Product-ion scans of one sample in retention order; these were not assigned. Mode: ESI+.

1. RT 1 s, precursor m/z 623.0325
m/z	rel. int.
331.9428	10.7
393.9646	21.0
413.9714	12.5
415.9660	14.5
455.9843	20.1
475.9893	20.8
477.9843	36.1
540.0037	97.2
558.0142	34.3
623.0312	100.0

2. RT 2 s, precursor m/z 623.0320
m/z	rel. int.
331.9441	10.1
393.9653	19.8
413.9719	11.1
415.9688	13.5
455.9828	17.5
475.9901	18.6
477.9842	37.4
540.0034	86.1
558.0159	27.8
623.0309	100.0

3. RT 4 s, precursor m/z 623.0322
m/z	rel. int.
393.9635	19.9
413.9708	11.4
415.9665	10.9
455.9832	14.9
475.9885	17.1
477.9861	33.6
540.0045	87.3
541.0063	10.8
558.0162	24.0
623.0316	100.0

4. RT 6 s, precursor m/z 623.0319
m/z	rel. int.
331.9443	8.6
393.9646	18.3
413.9704	9.2
415.9665	10.9
455.9823	13.7
475.9903	14.0
477.9850	31.5
540.0041	82.0
558.0164	22.4
623.0316	100.0

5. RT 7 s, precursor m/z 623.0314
m/z	rel. int.
393.9646	17.4
413.9695	10.6
415.9653	10.5
455.9819	14.4
475.9906	15.4
477.9853	34.0
540.0042	82.5
541.0071	7.6
558.0134	26.4
623.0316	100.0

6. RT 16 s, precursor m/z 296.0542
m/z	rel. int.
71.0417	2.6
86.0684	18.3
104.0805	100.0
105.0819	2.7
122.9003	1.6
157.0119	2.0
212.8354	3.6
236.9764	27.1
238.9774	2.5
296.0540	14.1

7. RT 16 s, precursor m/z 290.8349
m/z	rel. int.
122.9004	100.0
124.8987	24.1
156.0191	5.4
157.0230	5.9
162.0317	5.9
172.0301	9.5
206.8676	8.3
217.0617	5.9
229.1399	32.9
230.1440	13.4

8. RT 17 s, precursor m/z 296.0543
m/z	rel. int.
71.0420	3.0
86.0680	28.0
87.0708	1.3
95.0334	1.6
104.0805	100.0
105.0835	4.9
175.0373	6.3
236.9771	22.1
238.9754	1.6
296.0547	8.4

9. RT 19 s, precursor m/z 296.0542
m/z	rel. int.
84.0147	13.8
86.0681	21.6
90.0270	24.0
104.0805	100.0
130.0260	25.2
145.0244	10.7
150.0321	10.0
175.0376	44.0
236.9765	12.0
296.0559	10.8

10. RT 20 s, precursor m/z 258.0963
m/z	rel. int.
86.0677	30.1
98.9570	16.3
104.0805	69.4
124.9756	100.0
166.0423	13.7
168.0458	4.7
184.0541	56.9
226.0549	5.9
256.0668	3.7
258.0956	5.1

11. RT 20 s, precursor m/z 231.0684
m/z	rel. int.
70.0339	21.8
84.0137	7.3
112.0500	6.7
114.0299	18.4
140.0481	13.0
142.0256	8.1
142.0635	100.0
168.0433	9.9
229.1390	78.5
231.0675	21.7

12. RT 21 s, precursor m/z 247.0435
m/z	rel. int.
84.0150	14.5
84.9999	13.5
95.9808	18.4
113.0086	100.0
116.0457	12.0
128.0469	8.2
140.0478	9.4
168.0822	13.0
170.0612	8.1
186.0932	32.4

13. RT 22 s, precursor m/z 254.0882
m/z	rel. int.
122.0352	11.7
124.0510	9.3
140.0475	11.3
152.0491	73.8
164.0864	33.9
166.0658	10.7
192.0831	30.3
208.0793	10.8
210.0589	53.9
254.0883	100.0

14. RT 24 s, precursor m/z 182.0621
m/z	rel. int.
77.0082	6.0
91.0264	100.0
92.0302	6.0
95.0218	39.2
105.0184	6.8
107.0237	17.6
118.0390	8.3
119.0243	56.3
123.0196	38.9
136.0528	47.8

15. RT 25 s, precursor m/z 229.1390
m/z	rel. int.
70.0345	17.8
96.0523	6.0
112.0134	8.2
114.0291	11.0
114.0663	5.9
124.0519	8.1
140.0115	20.3
142.0640	100.0
212.0396	5.7
229.1391	90.8

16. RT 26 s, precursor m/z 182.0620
m/z	rel. int.
91.0259	100.0
92.0279	11.9
95.0220	43.9
105.0193	10.6
107.0233	31.7
119.0247	72.5
123.0193	57.4
136.0527	61.8
151.0409	12.1
166.0646	9.3

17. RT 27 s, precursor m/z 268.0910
m/z	rel. int.
119.0101	1.5
122.0350	2.2
136.0387	100.0
137.0412	4.4
152.0455	1.6
168.0451	2.2
198.0891	1.7
208.0428	10.1
226.0535	12.6
227.0596	1.7

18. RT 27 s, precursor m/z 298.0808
m/z	rel. int.
84.9997	20.5
122.0353	28.3
132.0210	3.7
139.0394	10.5
150.0330	29.7
152.0490	4.1
166.0518	3.9
168.0451	100.0
169.0479	8.7
298.0810	25.1

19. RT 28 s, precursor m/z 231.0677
m/z	rel. int.
96.0536	17.0
109.9973	10.5
112.0134	22.2
128.0098	14.3
140.0121	88.2
141.0117	11.4
142.0635	100.0
184.0439	10.7
212.0383	24.6
229.1395	60.9

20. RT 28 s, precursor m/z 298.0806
m/z	rel. int.
84.9998	27.5
122.0357	34.4
134.0353	2.9
139.0400	10.4
150.0336	26.7
152.0495	3.1
166.0525	2.8
168.0453	100.0
169.0488	6.4
298.0797	28.8

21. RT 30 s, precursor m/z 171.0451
m/z	rel. int.
72.9995	3.9
82.9836	9.7
95.0226	1.5
97.0011	7.1
100.9965	100.0
101.9997	3.5
107.0224	1.4
153.0330	96.6
154.0366	9.4
171.0453	16.7

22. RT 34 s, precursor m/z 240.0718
m/z	rel. int.
122.0355	72.4
123.0388	8.3
124.0144	10.1
132.0202	17.5
140.0471	11.2
150.0332	44.7
168.0456	100.0
169.0482	6.9
222.0592	16.8
240.0711	83.6

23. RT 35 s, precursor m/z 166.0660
m/z	rel. int.
77.0088	10.3
79.0241	4.1
91.0262	8.8
93.0421	7.4
95.0216	4.5
103.0276	84.5
104.0311	5.7
105.0179	6.0
120.0559	100.0
121.0592	8.4

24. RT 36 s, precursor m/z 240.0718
m/z	rel. int.
122.0355	79.0
123.0397	6.7
124.0143	50.5
132.0206	17.0
140.0109	10.1
140.0520	6.1
150.0320	65.7
168.0449	100.0
222.0616	18.8
240.0709	99.7

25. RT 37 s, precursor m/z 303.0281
m/z	rel. int.
123.0206	12.6
124.0150	14.8
124.9678	34.0
142.9785	32.3
152.9651	41.5
160.9905	23.0
170.9763	70.7
179.0018	12.6
188.9881	100.0
207.0012	83.9

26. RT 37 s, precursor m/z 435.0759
m/z	rel. int.
152.9640	9.4
170.9760	47.7
188.9887	100.0
207.0008	87.8
208.0048	7.0
225.0130	11.9
242.0839	13.8
261.0813	7.3
303.0273	18.1
321.0386	12.7

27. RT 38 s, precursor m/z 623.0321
m/z	rel. int.
393.9643	13.4
413.9693	8.4
415.9649	8.3
455.9836	12.4
475.9895	15.6
477.9853	31.0
540.0041	79.0
541.0065	8.2
558.0145	24.6
623.0318	100.0

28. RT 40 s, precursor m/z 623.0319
m/z	rel. int.
331.9440	7.6
393.9641	17.4
413.9712	9.7
415.9663	9.8
455.9821	15.6
475.9889	14.7
477.9848	29.3
540.0038	79.4
558.0156	26.7
623.0318	100.0

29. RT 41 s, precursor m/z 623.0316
m/z	rel. int.
331.9440	11.9
393.9632	21.5
413.9694	11.5
415.9662	11.8
455.9825	17.8
475.9901	18.1
477.9852	34.5
540.0045	90.3
558.0152	32.4
623.0317	100.0

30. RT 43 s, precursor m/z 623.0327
m/z	rel. int.
331.9445	11.2
393.9642	20.6
413.9691	14.8
455.9826	18.6
475.9892	21.8
477.9852	33.8
540.0038	85.1
541.0080	10.7
558.0152	29.4
623.0316	100.0

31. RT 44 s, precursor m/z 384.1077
m/z	rel. int.
136.0390	12.7
148.0399	5.6
162.0562	16.6
188.0390	11.2
192.0327	19.0
206.0483	13.3
234.0479	16.8
252.0588	100.0
253.0606	10.6
384.1067	4.4

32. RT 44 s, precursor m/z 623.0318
m/z	rel. int.
393.9627	17.9
413.9712	13.9
415.9657	11.7
455.9837	15.4
475.9893	20.2
477.9849	34.9
540.0040	92.9
541.0062	11.8
558.0166	32.0
623.0322	100.0

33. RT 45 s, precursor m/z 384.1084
m/z	rel. int.
136.0391	14.2
140.0463	4.4
162.0559	31.5
188.0374	10.0
192.0342	16.9
206.0486	7.2
234.0474	15.9
252.0575	100.0
253.0612	10.3
289.0807	9.3

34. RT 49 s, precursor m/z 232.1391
m/z	rel. int.
84.0538	5.3
84.9996	100.0
86.0018	8.4
86.0664	6.9
105.0466	5.3
134.0361	10.5
140.0121	5.8
144.0803	9.9
169.0357	5.6

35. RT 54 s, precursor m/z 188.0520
m/z	rel. int.
91.0269	18.8
115.0294	54.2
116.0325	13.8
117.0375	12.3
118.0403	100.0
142.0433	21.2
143.0502	57.9
144.0580	22.5
146.0391	33.2
170.0408	7.8

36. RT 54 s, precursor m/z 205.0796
m/z	rel. int.
115.0294	17.9
118.0398	94.3
130.0409	14.7
132.0573	27.2
142.0426	16.7
143.0502	37.5
144.0579	40.6
146.0380	100.0
159.0710	15.5
170.0397	18.9

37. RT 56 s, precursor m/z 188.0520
m/z	rel. int.
91.0267	24.5
115.0285	32.8
117.0345	17.4
118.0399	100.0
119.0421	8.7
142.0427	27.2
143.0502	62.4
144.0578	16.2
146.0379	14.6
155.0394	5.0

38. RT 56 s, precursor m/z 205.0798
m/z	rel. int.
115.0286	19.1
117.0330	14.9
118.0405	100.0
130.0412	13.0
132.0569	23.4
142.0428	19.2
143.0498	35.6
144.0575	38.1
146.0379	88.1
170.0397	18.9

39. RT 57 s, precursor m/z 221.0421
m/z	rel. int.
81.0277	4.7
105.0418	5.1
107.0335	23.1
108.0421	82.9
146.0483	4.6
159.0554	6.9
169.0439	6.5
185.0629	67.6
186.0710	100.0
221.0433	20.2

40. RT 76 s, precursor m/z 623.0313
m/z	rel. int.
393.9631	17.8
413.9725	10.0
415.9642	9.7
455.9832	15.1
475.9892	17.5
477.9845	31.1
540.0041	84.1
541.0071	9.1
558.0142	27.2
623.0316	100.0

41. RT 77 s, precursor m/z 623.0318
m/z	rel. int.
331.9422	10.0
393.9636	18.4
413.9700	13.0
415.9659	10.3
455.9833	15.7
475.9893	20.0
477.9851	34.8
540.0040	89.1
558.0137	25.7
623.0310	100.0

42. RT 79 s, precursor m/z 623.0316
m/z	rel. int.
393.9623	16.5
413.9706	10.0
415.9649	10.9
455.9838	12.7
475.9897	13.2
477.9852	29.5
540.0043	74.3
541.0074	8.1
558.0149	22.9
623.0308	100.0

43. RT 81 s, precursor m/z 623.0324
m/z	rel. int.
331.9438	11.0
393.9630	15.9
413.9713	10.8
415.9665	12.6
455.9827	15.8
475.9893	17.3
477.9850	35.2
540.0037	82.1
558.0161	28.6
623.0311	100.0

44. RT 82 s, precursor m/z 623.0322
m/z	rel. int.
393.9636	19.0
413.9718	11.4
415.9668	9.6
455.9834	16.6
475.9898	15.4
477.9848	27.1
540.0035	88.6
541.0061	9.4
558.0137	26.8
623.0316	100.0

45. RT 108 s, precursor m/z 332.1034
m/z	rel. int.
95.0219	15.4
119.0250	48.9
122.0383	7.4
123.0196	91.3
124.0239	8.5
147.0219	38.2
150.0312	9.9
165.0362	22.9
168.0451	100.0
332.1049	9.9

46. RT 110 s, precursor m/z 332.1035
m/z	rel. int.
95.0218	13.6
119.0248	26.2
121.0416	6.3
123.0189	78.3
124.0151	4.6
147.0215	36.7
150.0331	19.5
165.0342	29.9
168.0454	100.0
332.1015	6.3

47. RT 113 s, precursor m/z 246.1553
m/z	rel. int.
70.0340	2.6
85.0001	100.0
86.0030	3.8
86.0686	3.3
129.0538	2.4
144.0788	8.6
153.0463	2.5
187.0790	11.4
246.1571	10.7

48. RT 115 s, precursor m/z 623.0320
m/z	rel. int.
331.9434	9.7
393.9632	14.9
413.9700	11.0
415.9655	10.9
455.9817	13.6
475.9875	19.7
477.9849	30.6
540.0038	79.5
558.0150	28.5
623.0314	100.0

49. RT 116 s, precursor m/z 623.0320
m/z	rel. int.
393.9651	14.5
413.9695	10.7
415.9667	11.8
455.9825	14.8
475.9898	15.6
477.9840	30.1
540.0040	85.8
541.0046	9.7
558.0158	27.4
623.0315	100.0

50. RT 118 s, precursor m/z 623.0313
m/z	rel. int.
393.9645	12.9
413.9690	10.7
415.9666	10.6
455.9841	14.5
475.9887	16.7
477.9850	27.2
540.0036	83.8
541.0074	9.6
558.0135	26.9
623.0314	100.0

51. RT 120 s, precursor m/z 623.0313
m/z	rel. int.
331.9429	9.9
393.9632	15.8
413.9706	12.0
415.9671	10.8
455.9829	18.0
475.9895	18.9
477.9854	30.3
540.0042	79.5
558.0147	24.8
623.0319	100.0

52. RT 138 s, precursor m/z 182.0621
m/z	rel. int.
84.9310	4.8
94.0359	4.5
97.9410	6.7
104.0235	36.6
105.0275	4.9
122.0355	36.6
136.0013	4.7
140.0477	100.0
150.0322	8.7
168.0453	5.1

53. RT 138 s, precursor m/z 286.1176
m/z	rel. int.
94.0020	5.2
103.0259	8.3
111.0053	8.5
124.0146	5.4
130.9778	5.1
138.9840	5.4
154.0290	100.0
155.0327	14.7
257.0955	5.9
286.1169	21.9

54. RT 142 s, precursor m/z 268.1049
m/z	rel. int.
122.0351	36.3
123.0396	5.1
138.0320	35.0
139.0386	6.2
140.0487	3.3
150.0332	38.7
156.0453	3.7
168.0454	100.0
169.0493	5.3
268.1045	34.4

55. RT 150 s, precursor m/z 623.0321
m/z	rel. int.
331.9436	9.2
393.9623	19.6
413.9710	11.7
415.9664	13.2
455.9828	17.1
475.9892	18.4
477.9858	32.3
540.0034	97.2
558.0159	24.9
623.0312	100.0

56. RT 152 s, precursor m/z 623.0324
m/z	rel. int.
393.9646	18.6
413.9703	9.1
415.9670	10.3
455.9818	16.7
475.9896	20.6
477.9853	35.3
540.0042	90.9
541.0079	10.5
558.0150	28.6
623.0318	100.0

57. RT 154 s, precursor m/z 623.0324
m/z	rel. int.
331.9453	9.5
393.9633	18.2
413.9698	11.3
415.9652	14.1
455.9832	17.1
475.9890	18.7
477.9862	34.8
540.0043	91.3
558.0139	31.1
623.0310	100.0

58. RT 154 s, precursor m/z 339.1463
m/z	rel. int.
99.1368	4.8
122.0359	6.5
132.0199	3.6
150.0350	13.8
168.0457	100.0
169.0518	4.3
189.0283	5.1
210.0347	3.7
279.0921	3.6
339.1451	22.1

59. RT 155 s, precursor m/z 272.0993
m/z	rel. int.
86.0678	5.8
103.0263	9.2
128.0091	12.1
137.0348	5.4
138.0308	6.9
140.0118	100.0
141.0163	8.3
167.0177	5.2
254.0921	5.5
272.0988	12.0

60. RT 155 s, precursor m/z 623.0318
m/z	rel. int.
331.9439	12.7
393.9642	21.0
413.9710	11.6
415.9680	10.8
455.9832	16.4
475.9881	22.2
477.9854	32.2
540.0040	94.0
558.0151	31.7
623.0311	100.0

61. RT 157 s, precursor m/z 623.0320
m/z	rel. int.
331.9434	9.4
393.9635	19.1
413.9695	15.3
415.9654	12.7
455.9835	19.1
475.9904	20.2
477.9851	34.6
540.0038	94.3
558.0145	29.8
623.0317	100.0

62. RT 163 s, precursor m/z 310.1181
m/z	rel. int.
176.0512	8.8
177.0707	16.1
204.0481	35.1
205.0601	20.5
222.0597	15.0
246.0982	38.2
274.0945	100.0
275.0974	17.6
292.1059	78.4
310.1180	60.6

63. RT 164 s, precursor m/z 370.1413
m/z	rel. int.
150.0317	9.7
163.0144	8.2
168.0444	100.0
169.0529	12.6
179.0512	12.8
193.0316	45.7
235.0803	41.4
236.0846	7.9
263.0782	49.6
264.0806	8.5

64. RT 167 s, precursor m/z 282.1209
m/z	rel. int.
80.0208	3.0
122.0354	45.9
139.0391	6.6
140.0500	4.3
150.0338	31.2
165.0352	2.8
168.0457	100.0
169.0480	4.7
203.0526	3.1
282.1214	19.2

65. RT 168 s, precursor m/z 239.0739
m/z	rel. int.
98.9478	4.4
112.9662	4.3
120.0595	3.8
121.0034	3.8
130.0400	5.9
130.9772	11.7
132.0585	5.0
132.9375	5.9
188.0481	3.7
239.0737	100.0

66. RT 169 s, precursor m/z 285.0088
m/z	rel. int.
65.0077	4.9
92.0216	71.3
108.0185	100.0
109.0232	5.2
110.0357	4.3
129.9926	11.6
155.9896	91.7
168.0462	6.1
169.0487	9.0
283.1257	6.7

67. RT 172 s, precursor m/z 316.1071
m/z	rel. int.
79.0248	12.5
103.0278	91.4
104.0318	8.9
107.0228	46.8
122.0353	13.0
131.0249	49.3
150.0323	12.4
168.0456	100.0
169.0493	7.9
316.1075	40.0

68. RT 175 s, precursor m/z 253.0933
m/z	rel. int.
109.0391	12.5
119.0250	13.2
133.0417	7.2
137.0362	100.0
147.0225	12.5
161.0750	19.9
165.0337	73.2
166.0371	7.9
189.0726	21.0
207.0841	40.3

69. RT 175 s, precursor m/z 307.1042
m/z	rel. int.
149.0409	9.3
151.0511	7.6
173.0744	7.2
177.0336	8.6
179.0520	16.6
189.0704	7.4
219.0858	8.4
275.0756	100.0
276.0743	11.9
305.1284	10.4

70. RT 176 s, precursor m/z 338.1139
m/z	rel. int.
177.0715	4.7
204.0478	10.1
205.0644	5.3
246.0981	8.8
247.0992	2.4
274.0948	38.6
275.0975	8.0
292.1062	100.0
293.1092	14.6
294.1101	2.8

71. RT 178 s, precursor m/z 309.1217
m/z	rel. int.
121.0395	10.2
149.0486	11.7
151.0532	41.4
179.0504	100.0
203.0884	11.1
221.0999	19.9
227.0912	16.3
245.1030	11.2
249.0963	12.0
273.0980	12.6

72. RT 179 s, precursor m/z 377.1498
m/z	rel. int.
98.9488	6.9
114.0310	6.6
120.0556	8.5
168.0430	6.9
223.0064	6.5
263.1164	6.7
285.0959	6.4
359.1363	25.5
375.1407	7.1
377.1501	100.0

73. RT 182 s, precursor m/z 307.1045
m/z	rel. int.
123.0553	8.6
151.0533	23.3
161.0762	9.6
177.0332	7.6
179.0521	45.1
193.0340	7.0
227.0884	8.4
273.0971	10.2
289.0924	100.0
290.0942	9.4

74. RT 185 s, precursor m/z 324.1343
m/z	rel. int.
149.0380	21.6
191.0885	14.3
218.0650	50.7
219.0767	19.0
236.0765	61.3
260.1152	36.9
288.1110	100.0
289.1149	15.1
306.1219	87.0
324.1341	66.6

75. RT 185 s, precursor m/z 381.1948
m/z	rel. int.
72.0508	4.2
122.0363	6.9
150.0337	8.7
168.0456	100.0
169.0483	5.8
193.0335	5.2
204.9809	4.6
279.1199	6.1
379.2169	12.2
381.1913	24.5

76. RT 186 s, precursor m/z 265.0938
m/z	rel. int.
121.0401	10.0
149.0378	100.0
150.0427	10.1
159.0588	9.3
160.0671	8.6
177.0352	56.2
191.0884	11.2
219.0853	69.7
220.0879	6.9
247.0818	26.1

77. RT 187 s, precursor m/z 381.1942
m/z	rel. int.
132.0781	8.5
150.0332	6.5
168.0450	100.0
169.0480	9.9
279.1181	5.8
303.0433	6.6
321.0536	16.7
339.0651	17.7
379.2153	6.7
381.1931	25.8

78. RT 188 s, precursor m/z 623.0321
m/z	rel. int.
331.9440	9.0
393.9646	16.3
413.9690	11.3
415.9652	10.3
455.9814	15.8
475.9902	18.7
477.9851	29.7
540.0043	83.5
558.0153	23.0
623.0322	100.0

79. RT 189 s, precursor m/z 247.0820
m/z	rel. int.
91.0276	12.9
121.0409	16.5
131.0610	14.1
134.0121	12.5
149.0381	100.0
160.0667	15.4
177.0351	37.6
191.0876	11.7
219.0856	26.1
247.0810	21.9

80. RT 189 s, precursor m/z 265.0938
m/z	rel. int.
91.0263	7.1
121.0394	9.9
149.0378	100.0
150.0418	9.6
159.0592	7.4
160.0670	7.8
177.0350	47.4
191.0885	11.6
219.0849	51.3
247.0818	21.4

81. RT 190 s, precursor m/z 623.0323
m/z	rel. int.
331.9442	9.4
393.9633	15.3
413.9719	10.8
415.9657	10.8
455.9826	16.6
475.9888	15.9
477.9859	36.2
540.0040	79.1
558.0143	23.2
623.0314	100.0

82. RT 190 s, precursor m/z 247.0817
m/z	rel. int.
79.0233	8.4
93.0435	7.9
107.0219	8.4
149.0384	56.4
158.9850	14.1
160.0626	10.6
163.0177	100.0
177.0350	19.6
205.0674	41.6
219.0851	8.8

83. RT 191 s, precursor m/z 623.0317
m/z	rel. int.
393.9632	18.1
413.9701	10.5
415.9659	12.6
455.9830	17.0
475.9910	22.0
477.9853	30.3
540.0042	93.0
541.0090	11.0
558.0150	28.4
623.0319	100.0

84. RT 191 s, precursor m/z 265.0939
m/z	rel. int.
121.0403	9.9
149.0381	100.0
150.0433	11.2
160.0674	9.1
163.0183	35.9
177.0349	37.0
191.0893	9.3
205.0688	9.6
219.0854	66.3
247.0818	27.1

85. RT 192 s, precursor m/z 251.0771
m/z	rel. int.
91.0283	6.6
121.0395	10.2
130.9792	8.6
135.0178	6.3
145.0823	8.8
163.0179	100.0
164.0221	9.1
193.1106	8.2
205.0678	33.1
233.0623	18.8

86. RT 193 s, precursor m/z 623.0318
m/z	rel. int.
393.9651	15.4
413.9719	9.9
415.9677	10.5
455.9828	14.6
475.9891	15.6
477.9850	30.7
540.0038	87.5
541.0047	9.6
558.0151	26.8
623.0314	100.0

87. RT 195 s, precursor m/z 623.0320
m/z	rel. int.
393.9636	17.7
413.9692	11.8
415.9671	10.3
455.9843	13.0
475.9896	14.7
477.9854	31.8
540.0037	91.0
541.0088	11.7
558.0153	25.2
623.0321	100.0

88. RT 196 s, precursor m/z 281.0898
m/z	rel. int.
145.0058	29.2
146.0091	3.5
163.0180	9.8
176.9987	65.9
178.0024	3.3
193.0309	100.0
194.0352	9.8
195.0091	3.9
219.0492	47.8
247.0451	3.3

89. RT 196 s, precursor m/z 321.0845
m/z	rel. int.
69.0384	8.9
145.0057	12.8
148.9927	7.4
193.0308	100.0
201.0731	6.0
217.0281	6.8
231.0488	11.4
259.0825	25.7
287.0801	22.2
303.0757	34.5

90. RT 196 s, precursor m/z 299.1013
m/z	rel. int.
145.0063	15.1
163.0191	5.7
191.0133	4.5
193.0311	100.0
194.0347	10.5
217.0678	1.3
233.0667	1.9
235.0806	3.5
261.0625	1.5
263.0773	2.9

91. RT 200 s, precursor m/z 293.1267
m/z	rel. int.
91.0255	19.9
93.0403	13.0
119.0245	6.7
121.0395	45.2
123.0575	27.4
149.0477	23.6
151.0534	86.4
152.0571	7.8
179.0516	100.0
180.0524	19.4

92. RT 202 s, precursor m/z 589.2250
m/z	rel. int.
489.1505	15.8
521.1771	11.0
539.1873	7.0
553.2052	100.0
554.2050	35.1
555.2059	8.5
571.2139	99.8
572.2195	28.1
573.2229	7.8
589.2251	60.6

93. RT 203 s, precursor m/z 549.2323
m/z	rel. int.
355.1108	10.6
366.1384	10.8
393.1297	12.9
425.1596	18.1
449.1819	11.4
465.1849	11.9
467.1999	26.2
495.1979	29.7
513.2072	100.0
514.2059	22.4

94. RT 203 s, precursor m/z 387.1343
m/z	rel. int.
193.0286	3.3
215.0130	7.3
219.0947	3.6
231.0477	3.6
231.0925	3.0
247.0953	3.4
277.0789	3.0
369.1259	4.1
385.1217	4.8
387.1338	100.0

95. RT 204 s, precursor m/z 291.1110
m/z	rel. int.
91.0262	11.3
121.0400	24.1
134.0136	12.3
147.0215	10.4
149.0376	73.1
150.0409	11.3
165.0341	9.4
177.0346	100.0
178.0400	10.6
245.1035	7.7

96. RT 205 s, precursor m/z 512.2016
m/z	rel. int.
218.0650	31.2
219.0690	6.3
233.0717	3.5
234.0580	3.3
236.0763	8.3
327.0777	6.7
340.1813	100.0
341.1829	21.8
358.1953	3.8
497.2852	3.7

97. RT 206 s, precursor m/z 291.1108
m/z	rel. int.
91.0263	11.1
121.0396	19.3
134.0129	8.9
147.0211	15.2
149.0373	87.3
150.0431	10.0
165.0346	9.7
177.0350	100.0
178.0399	10.1
245.1019	9.1

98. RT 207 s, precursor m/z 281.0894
m/z	rel. int.
135.0206	22.3
137.0365	3.3
163.0183	13.3
165.0342	6.0
185.0407	6.0
193.0314	100.0
194.0351	8.9
203.0526	5.1
235.0811	30.1
263.0779	9.2

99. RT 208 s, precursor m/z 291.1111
m/z	rel. int.
91.0271	16.9
107.0232	10.0
121.0403	12.1
135.0213	9.7
147.0242	12.0
149.0380	65.3
151.0179	9.4
163.0200	15.3
177.0348	86.1
179.0149	100.0

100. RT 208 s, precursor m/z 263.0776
m/z	rel. int.
135.0207	46.3
163.0186	18.1
165.0343	14.9
177.0365	17.7
185.0417	12.7
193.0313	100.0
194.0342	9.4
204.0600	7.9
235.0817	16.4
263.0811	7.2

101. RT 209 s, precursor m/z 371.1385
m/z	rel. int.
215.0147	11.3
216.0182	0.7
229.0314	1.4
229.9062	0.6
271.0450	1.9
353.1267	2.4
369.2146	0.8
371.1380	100.0

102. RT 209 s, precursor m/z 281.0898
m/z	rel. int.
135.0207	22.2
163.0199	12.4
165.0339	7.1
177.0336	5.3
185.0400	4.0
193.0312	100.0
194.0352	7.4
195.0363	3.3
235.0816	26.6
263.0772	4.2

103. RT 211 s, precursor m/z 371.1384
m/z	rel. int.
83.0572	3.2
149.0432	2.8
215.0158	22.0
216.0179	2.8
247.9166	3.2
271.0452	6.1
326.1277	5.3
353.1240	6.4
369.2154	3.4
371.1388	100.0

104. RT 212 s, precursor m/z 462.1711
m/z	rel. int.
84.0547	7.6
216.0501	29.5
262.0570	10.9
331.2181	17.3
352.1464	17.1
370.1563	100.0
371.1602	29.1
398.1503	12.6
416.1604	8.9
417.1684	7.0

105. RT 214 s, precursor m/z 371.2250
m/z	rel. int.
201.0869	3.3
215.0137	4.6
216.0737	3.7
219.0985	5.4
231.0973	100.0
232.1005	15.3
255.0089	3.4
285.1487	4.3
353.2133	24.3
371.2241	8.0

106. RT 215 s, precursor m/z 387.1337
m/z	rel. int.
145.0064	6.2
193.0323	62.5
214.9977	6.9
215.0172	11.6
234.0608	13.4
271.0845	6.4
289.0948	7.5
331.1094	7.8
357.1540	13.2
387.1331	100.0

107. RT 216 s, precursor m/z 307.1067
m/z	rel. int.
145.0059	30.2
163.0186	7.0
177.0352	8.6
191.0153	4.2
193.0312	100.0
194.0354	8.1
211.0583	8.5
233.0648	9.7
243.0856	7.4
271.0835	10.2

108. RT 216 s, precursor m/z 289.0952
m/z	rel. int.
81.0399	7.0
121.0419	11.7
145.0054	58.6
163.0195	10.3
181.0328	9.4
193.0318	100.0
194.0333	9.3
211.0636	6.0
213.0753	10.9
213.1104	5.7

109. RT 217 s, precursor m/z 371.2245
m/z	rel. int.
193.0305	22.2
201.0854	8.7
216.0723	4.4
231.0969	100.0
232.1026	13.7
255.0113	4.8
337.0948	6.8
353.2132	8.3
354.2164	4.5
371.2243	38.8

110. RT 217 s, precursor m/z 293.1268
m/z	rel. int.
91.0265	9.6
93.0425	8.5
121.0404	30.1
123.0559	12.9
139.0514	6.4
147.0206	6.1
149.0470	22.2
151.0538	76.9
179.0508	100.0
180.0532	9.4

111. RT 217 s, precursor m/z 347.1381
m/z	rel. int.
177.0350	13.1
178.0384	4.9
189.0388	5.4
193.0304	7.5
215.0139	8.6
233.0639	5.0
315.1084	100.0
316.1146	13.7
317.1173	8.2
327.0738	10.1

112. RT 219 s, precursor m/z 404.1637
m/z	rel. int.
137.0731	4.8
204.0479	100.0
205.0517	17.3
206.0646	22.9
244.0813	11.1
250.0535	13.1
312.1461	5.1
340.1503	8.8
358.1579	31.7
359.1599	8.0

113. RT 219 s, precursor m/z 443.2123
m/z	rel. int.
192.0470	41.3
218.0636	9.8
230.0646	81.1
276.0748	50.7
280.0822	19.1
304.0681	18.9
352.1822	100.0
353.1864	23.9
394.1619	18.4
398.1876	14.2

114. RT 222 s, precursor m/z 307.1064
m/z	rel. int.
135.0214	34.8
136.0247	2.6
137.0003	3.1
137.0385	3.3
163.0186	18.2
165.0345	10.7
181.0300	8.2
191.0237	4.4
193.0312	100.0
194.0356	8.5

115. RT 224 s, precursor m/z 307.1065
m/z	rel. int.
107.0233	4.2
135.0213	33.8
136.9996	3.7
137.0359	4.7
163.0181	20.4
165.0344	10.7
181.0309	8.0
191.0271	4.3
193.0311	100.0
194.0346	7.3

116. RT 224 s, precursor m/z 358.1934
m/z	rel. int.
175.0436	16.7
188.0511	9.1
190.0680	14.4
206.0616	25.1
218.0631	38.5
236.0760	100.0
237.0801	13.5
290.1292	8.2
339.1501	10.2
340.1811	10.8

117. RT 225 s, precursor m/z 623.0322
m/z	rel. int.
331.9451	9.8
393.9630	19.0
413.9686	11.2
415.9655	11.8
455.9806	16.4
475.9893	19.4
477.9851	33.0
540.0038	93.0
558.0146	30.0
623.0316	100.0

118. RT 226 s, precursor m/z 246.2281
m/z	rel. int.
70.0377	4.9
102.0648	5.3
105.0426	5.6
106.0609	9.1
107.0593	5.5
109.0380	4.3
137.0355	8.9
228.2157	13.6
244.1934	3.9
246.2283	100.0

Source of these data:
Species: Hericium coralloid
Acquired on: impact HD
Run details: extract: methanol; material: mushroom fruiting body tissue; setting: wild collected, mushroom festival, rural
Data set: Mount Pisgah Mushrooms 2019 Samples
